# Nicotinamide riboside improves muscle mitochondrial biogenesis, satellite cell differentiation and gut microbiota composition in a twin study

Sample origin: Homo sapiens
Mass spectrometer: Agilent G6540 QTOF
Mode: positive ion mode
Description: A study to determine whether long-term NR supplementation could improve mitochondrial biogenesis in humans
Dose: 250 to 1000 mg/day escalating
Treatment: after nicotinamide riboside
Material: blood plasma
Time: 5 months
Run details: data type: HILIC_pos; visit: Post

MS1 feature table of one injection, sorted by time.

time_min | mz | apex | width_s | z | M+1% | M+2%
5.26 | 141.067 | 5.0e2 | 20 | - | - | -
5.26 | 145.985 | 4.3e2 | 12 | - | - | -
5.26 | 156.947 | 4.1e2 | 8 | - | - | -
5.26 | 213.148 | 3.9e2 | 5 | - | - | -
5.27 | 114.054 | 8.6e2 | 7 | - | - | -
5.27 | 376.315 | 4.2e2 | 14 | - | - | -
5.27 | 134.967 | 4.1e2 | 6 | - | - | -
5.27 | 267.178 | 3.9e2 | 26 | - | - | -
5.28 | 140.068 | 2.1e3 | 21 | - | - | -
5.28 | 424.363 | 1.6e3 | 38 | - | - | -
5.28 | 226.159 | 8.7e2 | 12 | - | - | -
5.28 | 174.124 | 5.7e2 | 18 | - | - | -
5.28 | 336.318 | 5.4e2 | 8 | - | - | -
5.28 | 658.506 | 4.8e2 | 4 | - | - | -
5.28 | 513.419 | 4.8e2 | 17 | - | - | -
5.29 | 161.092 | 4.7e2 | 4 | - | - | -
5.29 | 408.326 | 4.3e2 | 6 | - | - | -
5.29 | 241.158 | 4.3e2 | 5 | - | - | -
5.29 | 429.238 | 4.0e2 | 7 | - | - | -
5.30 | 359.125 | 1.6e3 | 18 | 1 | 35 | -
5.30 | 209.137 | 4.3e2 | 10 | - | - | -
5.30 | 262.251 | 3.8e2 | 5 | - | - | -
5.31 | 156.103 | 7.1e2 | 3 | - | - | -
5.31 | 288.088 | 5.3e2 | 8 | - | - | -
5.32 | 501.199 | 1.7e3 | 19 | 1 | 43 | -
5.32 | 406.330 | 1.1e3 | 21 | 1 | 36 | -
5.32 | 599.236 | 8.4e2 | 11 | - | - | -
5.32 | 295.213 | 7.6e2 | 5 | - | - | -
5.32 | 237.232 | 6.7e2 | 13 | - | - | -
5.32 | 472.170 | 5.8e2 | 3 | - | - | -
5.32 | 474.191 | 5.7e2 | 5 | - | - | -
5.32 | 469.397 | 4.5e2 | 11 | - | - | -
5.32 | 572.237 | 3.8e2 | 7 | - | - | -
5.34 | 123.044 | 2.0e3 | 3 | - | - | -
5.34 | 416.147 | 1.6e3 | 4 | - | - | -
5.34 | 199.129 | 1.0e3 | 12 | - | - | -
5.34 | 256.177 | 8.4e2 | 9 | - | - | -
5.34 | 119.049 | 8.1e2 | 4 | - | - | -
5.34 | 528.198 | 6.2e2 | 7 | - | - | -
5.34 | 428.382 | 4.0e2 | 22 | - | - | -
